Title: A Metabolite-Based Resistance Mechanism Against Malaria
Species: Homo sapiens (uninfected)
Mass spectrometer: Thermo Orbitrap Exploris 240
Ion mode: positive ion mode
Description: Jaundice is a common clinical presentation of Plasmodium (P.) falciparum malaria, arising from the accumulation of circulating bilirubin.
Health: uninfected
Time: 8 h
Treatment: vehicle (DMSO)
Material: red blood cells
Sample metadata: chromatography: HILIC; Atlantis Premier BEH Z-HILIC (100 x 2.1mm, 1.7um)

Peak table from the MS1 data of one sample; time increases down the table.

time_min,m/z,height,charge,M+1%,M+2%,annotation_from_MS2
4.77,86.0962,5.9e5,-,-,-,C5H12N+
4.79,106.0860,7.4e5,-,-,-,C4H12NO2+
4.82,126.1007,8.5e5,-,-,-,
4.82,204.1148,6.3e5,-,-,-,
4.85,133.1053,6.9e5,-,-,-,
4.86,166.0860,1.8e7,-,-,-,C9H12NO2+
4.86,205.1259,1.3e7,-,-,-,
4.88,126.1007,1.1e6,-,-,-,
4.89,190.0123,8.2e5,-,-,-,
4.91,166.0860,1.9e7,1,0,1,C9H12NO2+
4.91,172.1061,1.1e7,1,4,1,
4.91,120.0806,2.5e6,1,9,-,C8H10N+
4.91,106.0860,1.6e6,-,-,-,C4H12NO2+
4.91,204.1163,1.2e6,-,-,-,
4.91,205.1197,6.1e5,1,8,-,
4.92,167.0893,1.9e6,1,5,-,
4.92,292.1321,8.9e5,1,13,-,
4.95,204.1227,1.6e8,1,10,1,Acetylcarnitine; C9H17NO4 [M+H]+
4.98,132.1017,3.2e7,-,-,-,
5.00,86.0962,3.5e6,-,-,-,C5H12N+
5.00,106.0861,1.5e6,-,-,-,C4H12NO2+
5.00,204.1177,1.4e6,-,-,-,
5.00,204.1168,1.4e6,-,-,-,
5.02,172.1329,6.8e5,-,-,-,
5.02,205.1197,6.5e5,1,7,-,
5.03,204.1261,3.1e6,1,4,1,
5.08,172.1329,9.1e5,-,-,-,
5.12,132.1017,4.4e7,1,7,-,C6H14NO2+
5.12,139.1188,6.0e6,-,-,-,
5.12,86.0962,5.4e6,1,5,-,C5H12N+
5.15,92.1100,6.2e5,-,-,-,
5.17,86.0963,4.7e6,1,6,-,C5H12N+
5.19,262.1645,3.5e6,1,12,2,CAR 5:0;O; C12H23NO5 [M+H]+
5.19,200.1279,1.3e6,-,-,-,C10H18NO3+
5.23,133.1051,1.7e6,-,-,-,
5.26,144.1017,9.1e5,-,-,-,C7H14NO2+
5.26,204.1290,9.0e5,-,-,-,
5.28,172.1329,1.2e6,-,-,-,C9H18NO2+
5.29,204.1170,9.4e5,-,-,-,
5.29,204.1176,7.2e5,-,-,-,
5.31,144.1017,4.6e6,-,-,-,
5.31,200.1279,1.1e6,-,-,-,C10H18NO3+
5.31,74.0963,9.9e5,-,-,-,
5.35,144.1017,1.5e7,-,-,-,
5.42,132.1017,2.3e7,-,-,-,
5.42,292.1321,1.8e6,1,13,5,
5.43,144.1017,5.5e7,1,8,-,
5.46,133.1050,1.8e6,-,-,-,
5.46,176.1278,1.2e6,-,-,-,C8H18NO3+
5.46,202.1547,1.1e6,-,-,-,
5.48,74.0963,7.7e5,-,-,-,
5.49,86.0962,5.1e6,-,-,-,C5H12N+
5.49,205.1263,1.2e6,-,-,-,
5.49,182.0574,8.3e5,-,-,-,
5.51,144.0978,7.9e5,-,-,-,
5.52,92.1100,7.1e5,-,-,-,
5.54,144.1017,8.7e7,-,-,-,
5.56,86.0963,5.6e6,-,-,-,C5H12N+
5.56,74.0963,6.7e5,-,-,-,
5.60,86.0962,6.4e6,1,5,-,C5H12N+
5.60,139.1189,5.5e6,-,-,-,
5.60,221.0917,2.8e6,1,11,-,
5.62,132.1017,4.1e7,1,7,-,C6H14NO2+
5.63,287.1960,3.3e6,1,15,1,
5.65,74.0963,7.2e5,-,-,-,
5.65,92.1100,6.9e5,-,-,-,
5.66,265.1113,3.3e6,1,13,-,Thiamine; C12H17N4OS [M]+
5.68,144.1016,1.2e8,1,7,-,
5.70,182.0574,1.5e6,1,8,8,
5.70,276.1007,8.9e5,1,19,6,C10H18N3O4S+
5.71,144.0986,9.7e5,1,5,4,
5.71,188.1390,9.5e5,1,11,-,
5.74,176.1278,7.5e6,1,9,1,C8H18NO3+
5.74,202.1547,2.1e6,1,10,-,C9H20N3O2+
5.76,118.0860,4.1e6,1,4,-,
5.79,118.0860,1.2e7,-,-,-,
5.80,74.0963,1.2e6,-,-,-,
5.80,177.1311,7.0e5,-,-,-,
5.82,176.1389,9.8e5,-,-,-,
5.85,188.0702,1.1e6,1,13,-,
5.86,118.0860,7.8e7,1,6,-,
5.88,205.0968,1.9e6,1,14,1,Tryptophan; C11H12N2O2 [M+H]+
5.91,74.0963,1.3e6,-,-,-,
5.91,186.1121,1.3e6,1,9,-,C9H16NO3+
5.93,118.0860,9.6e7,1,5,-,
5.93,303.1909,1.2e6,1,17,-,C14H27N2O5+
5.94,156.0418,1.1e6,-,-,-,
5.96,176.1389,2.4e6,-,-,-,
5.97,118.0860,1.2e8,-,-,-,
6.02,118.0860,1.3e8,1,6,-,
6.02,229.1542,6.8e6,1,12,1,C11H21N2O3+
6.02,111.0915,6.9e5,-,-,-,C6H11N2+
6.04,179.0045,1.6e6,-,-,-,
6.04,74.0963,1.4e6,-,-,-,
6.05,235.1648,4.3e6,1,11,-,C10H23N2O4+
6.05,162.1234,1.2e6,1,9,-,
6.07,118.0860,1.3e8,1,6,-,
6.07,188.1277,7.9e6,-,-,-,C9H18NO3+
6.07,184.1329,3.0e6,1,10,1,
6.08,132.1016,9.2e5,-,-,-,
